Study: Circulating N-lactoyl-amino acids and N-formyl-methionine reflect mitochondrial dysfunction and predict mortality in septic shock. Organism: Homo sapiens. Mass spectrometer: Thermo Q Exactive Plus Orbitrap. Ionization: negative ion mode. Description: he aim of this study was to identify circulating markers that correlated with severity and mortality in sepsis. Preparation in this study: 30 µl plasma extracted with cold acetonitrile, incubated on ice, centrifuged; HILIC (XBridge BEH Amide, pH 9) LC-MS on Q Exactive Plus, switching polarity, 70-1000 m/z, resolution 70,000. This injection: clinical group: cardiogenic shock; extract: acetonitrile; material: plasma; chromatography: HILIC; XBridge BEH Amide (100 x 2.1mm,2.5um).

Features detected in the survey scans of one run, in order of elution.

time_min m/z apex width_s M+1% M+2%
3.12 437.050 1.1e5 18 - -
3.12 257.992 9.8e4 12 - -
3.12 259.988 3.2e4 11 - -
3.14 435.089 5.1e5 6 14 -
3.14 306.058 2.1e5 10 - -
3.14 142.020 1.9e5 35 - -
3.14 293.968 1.9e5 4 - -
3.14 251.984 1.3e5 5 - -
3.14 248.979 7.1e4 5 - -
3.14 192.990 5.1e4 7 - -
3.14 253.981 3.8e4 15 - -
3.16 96.970 5.4e5 5 - -
3.16 92.026 1.2e5 40 - -
3.16 119.947 1.1e5 6 - -
3.16 191.010 9.5e4 15 - -
3.16 94.005 3.7e4 32 - -
3.16 130.041 3.6e4 29 - -
3.16 344.208 3.2e4 7 - -
3.18 96.922 6.9e5 4 - -
3.18 71.014 4.8e5 5 - -
3.18 383.047 2.3e5 6 - -
3.18 303.083 1.8e5 9 - -
3.18 195.087 1.2e5 9 - -
3.18 125.900 1.2e5 13 - -
3.18 339.050 1.1e5 5 - -
3.18 129.015 8.9e4 13 - -
3.18 120.038 3.3e4 22 - -
3.20 171.008 6.6e5 7 - -
3.20 286.925 6.6e5 6 - -
3.20 281.106 6.1e5 6 14 33
3.20 288.922 5.9e5 6 - -
3.20 210.842 4.1e5 11 - -
3.20 208.845 3.1e5 11 - -
3.20 213.017 2.9e5 14 - -
3.20 167.837 2.8e5 13 - -
3.20 132.900 2.5e5 15 - -
3.20 443.075 2.3e5 6 - -
3.20 465.100 2.3e5 5 - -
3.20 250.949 2.3e5 6 - -
3.20 581.241 2.2e5 29 41 -
3.20 290.919 2.0e5 7 - -
3.20 337.041 1.9e5 5 - -
3.20 158.871 1.8e5 12 - -
3.20 170.997 1.5e5 9 - -
3.20 252.946 1.5e5 6 - -
3.20 160.868 1.4e5 6 - -
3.20 201.027 1.2e5 7 - -
3.20 200.057 1.2e5 8 - -
3.20 166.860 1.1e5 8 - -
3.20 433.114 1.1e5 6 - -
3.20 617.218 1.0e5 9 - -
3.20 399.021 1.0e5 6 - -
3.20 168.858 9.6e4 8 - -
3.20 211.097 9.5e4 34 - -
3.20 397.024 9.5e4 5 - -
3.20 158.021 9.4e4 6 - -
3.20 136.028 7.7e4 6 - -
3.20 152.035 7.5e4 8 - -
3.20 400.101 6.9e4 9 - -
3.20 227.104 5.6e4 8 - -
3.20 243.171 4.7e4 22 - -
3.20 82.030 4.1e4 8 - -
3.22 266.804 4.4e5 9 - -
3.22 280.036 4.1e5 8 - -
3.22 188.035 4.1e5 7 - -
3.22 110.899 4.0e5 15 - -
3.22 169.834 3.4e5 14 - -
3.22 173.005 3.4e5 12 - -
3.22 147.030 3.1e5 12 - -
3.22 154.881 3.1e5 9 - -
3.22 293.997 2.7e5 9 - -
3.22 243.077 2.4e5 8 - -
3.22 178.078 2.4e5 5 - -
3.22 367.156 2.4e5 7 52 -
3.22 110.025 2.2e5 8 - -
3.22 178.026 2.1e5 9 - -
3.22 212.839 2.0e5 11 - -
3.22 132.045 1.6e5 9 - -
3.22 226.816 1.6e5 9 - -
3.22 272.795 1.5e5 9 - -
3.22 286.772 1.5e5 10 - -
3.22 144.045 1.3e5 8 - -
3.22 368.154 1.0e5 8 - -
3.22 83.014 9.5e4 14 - -
3.22 202.072 9.3e4 11 - -
3.22 127.897 7.4e4 13 - -
3.22 162.866 7.3e4 12 - -
3.22 112.896 7.2e4 11 - -
3.22 224.819 6.9e4 9 - -
3.22 356.140 6.8e4 5 - -
3.22 236.057 6.6e4 9 - -
3.22 118.969 6.1e4 7 - -
3.22 251.004 6.0e4 9 - -
3.22 179.019 5.7e4 7 - -
3.22 87.020 5.3e4 23 - -
3.22 127.999 4.6e4 9 - -
3.22 651.377 4.1e4 8 - -
3.24 177.023 7.7e5 18 - -
3.24 268.801 6.6e5 10 - -
3.24 108.902 5.6e5 14 - -
